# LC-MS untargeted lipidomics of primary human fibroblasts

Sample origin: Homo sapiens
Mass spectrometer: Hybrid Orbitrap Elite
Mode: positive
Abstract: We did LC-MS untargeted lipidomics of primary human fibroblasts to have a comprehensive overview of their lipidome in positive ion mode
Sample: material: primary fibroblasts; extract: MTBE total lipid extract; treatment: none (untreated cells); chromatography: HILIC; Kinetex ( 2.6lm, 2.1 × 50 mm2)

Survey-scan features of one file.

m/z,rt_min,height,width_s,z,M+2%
1146.333,0.29,4.8e3,7,-,-
401.345,0.29,4.2e3,8,-,-
360.362,0.29,3.2e3,7,-,-
238.217,0.31,5.6e3,12,-,-
435.272,0.31,4.9e3,5,-,-
616.406,0.31,4.9e3,13,-,-
319.284,0.31,4.5e3,8,-,-
473.329,0.31,3.4e3,7,-,-
417.377,0.32,7.0e3,21,-,-
584.452,0.32,6.0e3,11,-,-
225.196,0.32,5.8e3,17,-,-
457.372,0.32,5.1e3,15,-,-
437.345,0.34,8.6e3,20,-,-
907.260,0.34,6.5e3,12,-,-
792.606,0.34,6.2e3,16,-,-
515.377,0.34,5.7e3,12,-,-
470.420,0.34,4.7e3,5,-,-
714.588,0.34,4.5e3,16,-,-
662.608,0.34,3.8e3,7,-,-
442.389,0.35,8.6e3,7,-,-
498.415,0.35,7.5e3,22,-,-
751.562,0.35,7.2e3,13,-,-
902.818,0.35,6.8e3,13,-,-
628.442,0.35,5.9e3,7,-,-
471.387,0.35,5.7e3,4,-,-
409.295,0.35,4.7e3,10,-,-
825.774,0.35,4.3e3,7,-,-
353.269,0.36,5.6e3,18,-,-
593.598,0.36,4.8e3,7,-,-
568.421,0.38,8.6e3,27,-,-
259.098,0.38,7.9e3,7,-,-
233.071,0.38,6.1e3,31,-,-
455.348,0.38,5.6e3,6,-,-
221.154,0.38,5.2e3,7,-,-
384.296,0.38,5.0e3,10,-,-
462.306,0.38,4.6e3,9,-,-
271.227,0.39,7.9e3,6,-,-
526.374,0.39,7.8e3,26,-,-
448.350,0.39,7.7e3,12,-,-
493.408,0.39,7.5e3,18,-,-
389.345,0.39,7.0e3,18,-,-
363.253,0.39,6.5e3,23,-,-
296.259,0.39,5.8e3,17,-,-
287.077,0.39,5.2e3,7,-,-
723.531,0.39,5.2e3,10,-,-
446.311,0.39,5.1e3,8,-,-
383.400,0.39,4.5e3,8,-,-
504.353,0.39,4.4e3,12,-,-
365.268,0.39,4.2e3,9,-,-
387.058,0.39,3.8e3,7,-,-
443.356,0.40,6.1e3,3,-,-
364.342,0.40,5.8e3,19,-,-
360.170,0.40,5.3e3,5,-,-
338.150,0.40,5.3e3,7,-,-
505.400,0.40,4.4e3,6,-,-
226.180,0.40,4.2e3,11,-,-
400.097,0.40,4.1e3,7,-,-
485.811,0.42,1.0e4,26,-,-
371.279,0.42,7.0e3,17,-,-
276.269,0.42,6.1e3,7,-,-
446.347,0.42,5.1e3,10,-,-
624.447,0.42,4.3e3,9,-,-
241.180,0.42,3.8e3,10,-,-
228.232,0.43,7.0e3,21,-,-
301.141,0.43,5.4e3,15,-,-
344.316,0.43,3.9e3,6,-,-
566.570,0.45,6.9e3,21,-,-
429.340,0.45,6.2e3,18,-,-
403.325,0.45,5.2e3,17,-,-
332.331,0.45,5.0e3,15,-,-
427.305,0.45,5.0e3,28,-,-
432.295,0.45,4.9e3,7,-,-
596.452,0.45,4.4e3,12,-,-
457.327,0.45,4.0e3,15,-,-
299.258,0.46,6.7e3,12,-,-
528.353,0.46,6.1e3,34,-,-
267.196,0.46,5.9e3,15,-,-
411.310,0.46,5.7e3,20,-,-
474.379,0.46,5.4e3,16,-,-
449.287,0.46,4.4e3,9,-,-
310.230,0.46,4.3e3,13,-,-
862.786,0.47,7.9e3,14,-,-
849.774,0.47,7.1e3,12,-,-
356.192,0.47,7.0e3,15,-,-
612.411,0.47,6.1e3,5,-,-
244.206,0.47,5.7e3,12,-,-
478.352,0.47,5.5e3,12,-,-
332.139,0.47,4.8e3,9,-,-
602.390,0.47,4.6e3,7,-,-
293.175,0.47,4.3e3,16,-,-
546.363,0.47,4.2e3,4,-,-
616.405,0.47,4.0e3,7,-,-
367.248,0.49,6.1e3,5,-,-
429.405,0.49,5.9e3,12,-,-
325.237,0.49,5.7e3,10,-,-
388.269,0.49,5.6e3,24,-,-
402.358,0.49,5.2e3,21,-,-
462.306,0.49,4.6e3,3,-,-
644.495,0.49,4.5e3,12,-,-
613.554,0.49,4.1e3,18,-,-
